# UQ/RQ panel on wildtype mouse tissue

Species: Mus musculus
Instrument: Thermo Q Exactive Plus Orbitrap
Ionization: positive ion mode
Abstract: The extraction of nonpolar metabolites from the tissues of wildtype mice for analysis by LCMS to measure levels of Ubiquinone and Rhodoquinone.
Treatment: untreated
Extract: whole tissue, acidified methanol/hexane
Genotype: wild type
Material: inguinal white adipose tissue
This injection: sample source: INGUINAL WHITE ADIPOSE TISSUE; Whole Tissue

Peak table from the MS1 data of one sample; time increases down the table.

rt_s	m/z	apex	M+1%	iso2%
535	973.7	1.2e4	-	-
535	852.7	1.1e4	-	-
535	695.5	9.6e3	-	-
535	857.7	3.8e4	-	-
535	641.4	2.6e4	-	-
535	601.5	2.1e4	-	-
535	613.6	2.8e4	-	-
535	668.6	2.5e4	-	-
535	657.5	2.3e4	-	-
535	711.5	1.0e4	-	-
535	655.5	2.9e4	49	-
535	979.7	1.0e4	-	-
535	610.6	2.6e4	-	-
535	944.7	2.3e4	-	-
535	648.5	2.1e4	-	-
535	888.7	2.0e4	-	-
535	874.8	1.9e4	-	-
535	829.6	1.8e4	-	-
535	904.8	1.7e4	-	-
535	771.6	1.6e4	-	-
535	873.7	1.4e4	-	-
535	703.5	1.3e4	-	-
535	700.5	1.2e4	-	-
535	834.7	9.9e3	-	-
535	662.7	9.4e3	-	-
535	706.5	9.3e3	-	-
536	659.5	2.0e4	40	-
536	880.8	1.9e4	-	-
536	878.7	1.6e4	-	-
536	900.7	1.6e4	-	-
536	743.5	1.3e4	-	-
536	606.4	1.0e4	-	-
536	974.7	9.5e3	-	-
536	699.5	8.7e3	-	-
536	696.7	2.5e4	-	-
536	629.5	2.3e4	-	-
536	605.5	1.3e4	-	-
536	658.6	1.5e4	-	-
536	601.5	2.1e4	-	-
536	771.6	1.6e4	-	-
536	689.5	1.4e4	-	-
536	854.7	1.0e4	-	-
536	857.7	3.9e4	-	-
536	610.6	2.5e4	37	-
536	843.7	2.3e4	-	-
536	638.6	1.9e4	-	-
536	699.5	9.5e3	-	-
537	690.5	1.1e4	-	-
537	617.5	1.0e4	-	-
537	628.5	2.3e4	-	-
537	743.5	1.1e4	-	-
537	717.5	1.5e4	-	-
537	696.7	2.1e4	-	-
537	611.6	1.0e4	-	-
537	843.7	1.9e4	-	-
537	873.7	1.3e4	-	-
537	614.8	1.1e4	-	-
537	682.8	9.0e3	-	-
537	875.7	1.1e4	-	-
537	724.5	9.5e3	-	-
538	829.6	1.6e4	-	-
538	610.6	2.5e4	-	-
538	699.5	9.6e3	-	-
538	657.5	2.4e4	-	-
538	770.6	1.5e4	-	-
538	877.7	2.4e4	70	-
538	703.5	9.8e3	-	-
538	613.6	2.7e4	-	-
538	773.6	2.6e4	-	-
538	975.7	1.2e4	-	-
538	960.7	1.2e4	-	-
538	714.7	1.2e4	-	-
538	700.5	1.0e4	-	-
538	739.5	1.0e4	-	-
538	601.5	2.0e4	-	-
538	771.6	1.8e4	-	-
539	834.6	9.2e3	-	-
539	619.5	1.4e4	-	-
539	610.6	2.5e4	-	-
539	943.7	3.3e4	-	-
539	613.6	2.4e4	-	-
539	873.7	1.4e4	-	-
539	875.7	1.3e4	-	-
539	661.5	1.3e4	-	-
539	646.8	1.0e4	-	-
539	698.8	9.7e3	-	-
539	934.9	8.9e3	-	-
539	844.7	1.2e4	-	-
539	727.6	9.2e3	-	-
540	857.7	3.3e4	-	-
540	852.7	1.0e4	-	-
540	682.8	8.9e3	-	-
540	979.7	8.8e3	-	-
540	699.5	8.7e3	-	-
540	829.6	1.8e4	-	-
540	834.6	8.9e3	-	-
540	628.5	2.2e4	-	-
540	656.5	1.3e4	-	-
540	668.6	3.0e4	-	-
540	657.5	2.3e4	-	-
540	631.6	1.5e4	-	-
540	816.6	1.3e4	-	-
540	613.6	2.3e4	-	-
540	844.7	1.4e4	-	-
540	697.6	1.1e4	-	-
540	880.7	1.7e4	-	-
540	684.4	9.1e3	-	-
540	773.6	2.5e4	-	-
540	638.6	1.7e4	-	-
540	878.7	1.7e4	-	-
540	817.6	1.5e4	-	-
541	610.6	2.4e4	48	-
541	696.6	2.0e4	-	-
541	743.5	1.8e4	-	-
541	956.7	1.2e4	-	-
541	873.7	1.2e4	-	-
541	661.5	1.2e4	-	-
541	646.7	1.0e4	-	-
541	698.8	9.9e3	-	-
541	857.7	3.7e4	-	-
541	717.5	1.6e4	-	-
541	699.5	1.2e4	-	-
541	728.5	1.0e4	-	-
541	876.7	9.1e3	-	-
541	668.6	2.8e4	-	-
541	877.7	2.2e4	-	-
541	724.5	8.8e3	-	-
541	771.6	1.7e4	61	-
542	613.6	2.6e4	-	-
542	658.5	2.4e4	-	-
542	769.6	2.3e4	-	-
542	657.5	2.2e4	-	-
542	874.8	1.7e4	-	-
542	829.6	1.7e4	-	-
542	878.7	1.5e4	-	-
542	703.5	1.3e4	-	-
542	977.7	1.1e4	-	-
542	721.5	1.4e4	-	-
542	606.4	9.8e3	-	-
542	796.5	1.2e4	-	-
542	656.5	1.1e4	-	-
543	743.5	1.9e4	-	-
543	699.5	1.2e4	-	-
543	862.8	1.1e4	-	-
543	682.8	1.0e4	45	-
543	698.7	9.1e3	-	-
543	620.4	4.6e4	-	-
543	857.7	4.4e4	-	-
543	943.7	4.2e4	60	-
543	879.7	3.6e4	-	-
543	668.6	3.4e4	-	-
543	629.5	3.4e4	-	-
543	665.5	3.2e4	-	-
543	877.7	2.9e4	-	-
543	888.7	2.8e4	-	-
543	610.6	2.8e4	46	-
543	843.7	2.8e4	59	-
543	835.6	2.7e4	-	-
543	823.6	2.7e4	-	-
543	783.6	2.6e4	-	-
543	859.7	2.6e4	-	-
543	657.5	2.6e4	-	-
543	628.5	2.3e4	-	-
543	641.4	2.3e4	-	-
543	781.6	2.2e4	-	-
543	771.6	2.0e4	58	-
543	817.6	2.0e4	-	-
543	659.5	2.0e4	-	-
543	796.6	1.9e4	-	-
543	900.7	1.8e4	-	-
543	729.5	1.8e4	-	-
543	630.8	1.7e4	61	-
543	638.6	1.6e4	-	-
543	602.5	1.5e4	-	-
543	626.6	1.2e4	-	-
543	852.7	1.2e4	-	-
543	804.6	1.1e4	-	-
543	714.7	1.0e4	-	-
543	876.7	1.0e4	-	-
543	854.7	1.0e4	-	-
543	607.4	9.5e3	45	-
543	742.5	9.2e3	-	-
543	684.4	9.2e3	-	-
543	696.7	2.0e4	-	-
543	690.5	1.1e4	-	-
543	601.5	2.1e4	-	-
543	716.7	8.7e3	-	-
543	638.6	1.7e4	-	-
543	880.8	1.9e4	-	-
543	701.5	1.6e4	-	-
543	851.7	1.6e4	-	-
543	699.5	1.3e4	-	-
543	646.8	1.2e4	-	-
543	958.7	1.2e4	-	-
544	900.7	1.4e4	-	-
544	771.5	1.4e4	-	-
544	873.8	1.2e4	-	-
544	696.6	2.1e4	59	-
544	689.5	1.3e4	-	-
544	628.5	2.4e4	-	-
544	672.5	1.7e4	-	-
544	943.7	3.0e4	-	-
544	661.5	1.3e4	-	-
544	611.6	9.2e3	-	-
545	843.7	2.0e4	-	-
545	773.6	2.5e4	-	-
545	657.5	2.1e4	-	-
545	610.6	2.0e4	54	-
545	873.7	1.4e4	-	-
545	703.5	1.2e4	-	-
545	610.6	2.5e4	42	-
545	658.5	2.3e4	-	-
545	888.8	2.2e4	-	-
545	601.5	2.2e4	35	-
545	638.6	1.9e4	47	-
545	771.6	1.8e4	-	-
545	817.6	1.6e4	-	-
545	662.7	9.8e3	-	-
545	857.7	3.2e4	-	-
545	613.6	2.3e4	-	-
545	641.4	1.6e4	-	-
545	874.8	1.5e4	-	-
545	743.5	1.2e4	-	-
545	852.7	1.1e4	-	-
545	714.7	9.3e3	-	-
546	857.7	3.7e4	-	-
546	696.6	2.0e4	-	-
546	878.7	1.7e4	-	-
546	772.6	1.4e4	-	-
546	629.5	2.3e4	-	-
546	610.6	2.3e4	-	-
546	628.5	2.2e4	-	-
546	852.7	1.2e4	-	-
546	728.5	9.2e3	-	-
546	646.8	9.2e3	-	-
546	641.6	9.0e3	-	-
546	757.6	2.2e4	-	-
546	657.5	2.0e4	-	-
546	817.6	1.4e4	-	-
546	844.7	1.4e4	-	-
546	829.6	1.3e4	-	-
546	668.6	2.5e4	-	-
546	771.6	1.8e4	-	-
546	743.5	1.3e4	-	-
547	601.5	1.6e4	-	-
547	613.6	2.3e4	-	-
547	834.6	1.0e4	-	-
547	610.6	2.0e4	55	-
547	606.4	9.2e3	-	-
547	697.6	1.2e4	-	-
548	857.7	3.6e4	-	-
548	668.6	2.6e4	-	-
548	613.6	2.5e4	-	-
548	655.5	2.4e4	-	-
548	629.5	2.4e4	-	-
548	771.6	2.1e4	52	-
548	659.5	1.6e4	-	-
548	852.7	1.1e4	-	-
548	743.5	9.4e3	-	-
548	943.7	2.8e4	-	-
548	641.4	2.2e4	-	-
548	755.6	2.1e4	-	-
548	829.6	1.8e4	-	-
548	817.6	1.4e4	-	-
548	875.7	1.2e4	-	-
548	646.8	1.1e4	-	-
548	639.6	1.0e4	-	-
548	877.7	1.8e4	-	-
548	601.5	1.7e4	50	-
548	703.5	1.1e4	-	-
548	824.6	1.0e4	-	-
548	610.6	2.3e4	-	-
548	757.6	2.2e4	-	-
548	843.7	2.2e4	-	-
548	657.5	2.0e4	-	-
548	781.6	2.0e4	-	-
548	659.5	1.6e4	-	-
548	686.5	1.1e4	-	-
548	696.7	2.2e4	-	-
548	873.7	1.2e4	-	-
549	857.6	2.6e4	-	-
549	631.5	1.4e4	-	-
549	700.5	9.6e3	-	-
549	629.5	2.0e4	-	-
549	771.5	1.7e4	-	-
549	876.7	8.8e3	-	-
549	656.5	1.4e4	-	-
549	646.8	1.1e4	-	-
549	815.6	1.1e4	-	-
549	873.7	1.0e4	-	-
550	857.7	3.5e4	-	-
550	641.5	1.8e4	-	-
550	829.6	1.6e4	-	-
550	878.7	1.5e4	-	-
550	764.6	9.3e3	-	-
550	668.6	2.7e4	-	-
550	628.5	2.2e4	-	-
550	610.6	2.7e4	-	-
550	773.6	2.6e4	-	-
550	696.7	2.1e4	-	-
550	602.5	1.0e4	-	-
550	943.7	2.8e4	-	-
550	843.7	2.1e4	60	-
550	874.8	1.2e4	-	-
550	703.5	1.0e4	-	-
550	700.5	9.3e3	-	-
550	817.6	1.4e4	-	-
551	668.6	2.3e4	-	-
551	730.6	1.5e4	-	-
551	854.7	1.0e4	-	-
551	611.6	1.3e4	-	-
551	601.5	2.2e4	-	-
551	743.5	1.8e4	-	-
551	617.6	9.2e3	-	-
551	658.5	2.2e4	-	-
551	638.6	2.0e4	-	-
551	824.6	1.1e4	-	-
551	696.6	2.0e4	53	-
551	702.5	1.4e4	69	-
551	672.5	2.2e4	-	-
551	843.7	1.7e4	-	-
552	877.7	2.6e4	59	-
552	629.5	2.3e4	-	-
552	601.5	2.1e4	-	-
552	874.8	1.6e4	-	-
552	904.8	1.5e4	-	-
552	873.7	1.3e4	-	-
552	699.5	1.2e4	-	-
552	977.7	1.1e4	-	-
552	879.7	2.3e4	-	-
552	829.6	1.5e4	-	-
552	743.5	1.3e4	-	-
552	689.5	1.2e4	-	-
552	611.5	1.1e4	-	-
552	796.6	1.2e4	-	-
552	771.6	1.7e4	-	-
552	661.5	1.2e4	-	-
552	600.5	1.8e4	-	-
552	646.8	1.4e4	-	-
552	972.7	9.4e3	-	-
552	843.7	1.8e4	65	-
552	888.8	1.6e4	-	-
552	668.6	3.2e4	-	-
552	943.7	3.2e4	-	-
552	772.6	1.1e4	-	-
552	602.5	9.1e3	-	-
553	610.6	2.6e4	44	-
553	696.7	2.1e4	-	-
553	657.5	2.0e4	-	-
553	659.5	1.6e4	-	-
553	878.7	1.5e4	-	-
553	656.5	1.2e4	-	-
553	641.5	1.6e4	-	-
553	829.6	1.6e4	-	-
553	960.7	1.2e4	-	-
553	687.5	8.9e3	-	-
553	735.5	1.2e4	-	-
553	874.8	1.2e4	-	-
553	834.6	9.7e3	-	-
553	620.4	4.6e4	-	-
553	843.7	1.7e4	-	-
553	724.5	1.1e4	-	-
554	638.6	1.6e4	-	-
554	878.7	1.3e4	-	-
554	655.5	2.0e4	-	-
554	696.7	1.9e4	49	-
554	792.6	1.4e4	-	-
554	611.6	9.2e3	-	-
554	638.6	1.4e4	-	-
554	656.5	1.1e4	-	-
554	888.7	2.0e4	-	-
554	804.6	1.2e4	-	-
554	857.7	3.1e4	-	-
554	613.6	2.4e4	-	-
554	757.6	2.2e4	-	-
555	781.6	1.6e4	-	-
555	730.6	1.5e4	-	-
555	900.8	1.4e4	-	-
555	943.7	3.0e4	-	-
555	601.5	2.3e4	33	-
555	657.5	2.2e4	-	-
555	843.7	1.9e4	59	-
555	796.6	1.4e4	-	-
555	873.7	1.1e4	-	-
555	771.6	1.7e4	-	-
555	714.7	9.9e3	-	-
555	829.6	1.6e4	-	-
555	844.7	1.0e4	-	-
556	668.6	2.2e4	-	-
556	642.5	1.7e4	-	-
556	703.5	9.0e3	-	-
556	943.7	3.1e4	-	-
556	629.5	2.4e4	-	-
556	843.7	2.0e4	-	-
556	829.6	1.4e4	-	-
556	656.5	1.2e4	-	-
556	646.7	9.8e3	-	-
556	876.7	9.0e3	-	-
556	610.6	2.6e4	38	-
556	601.5	1.8e4	-	-
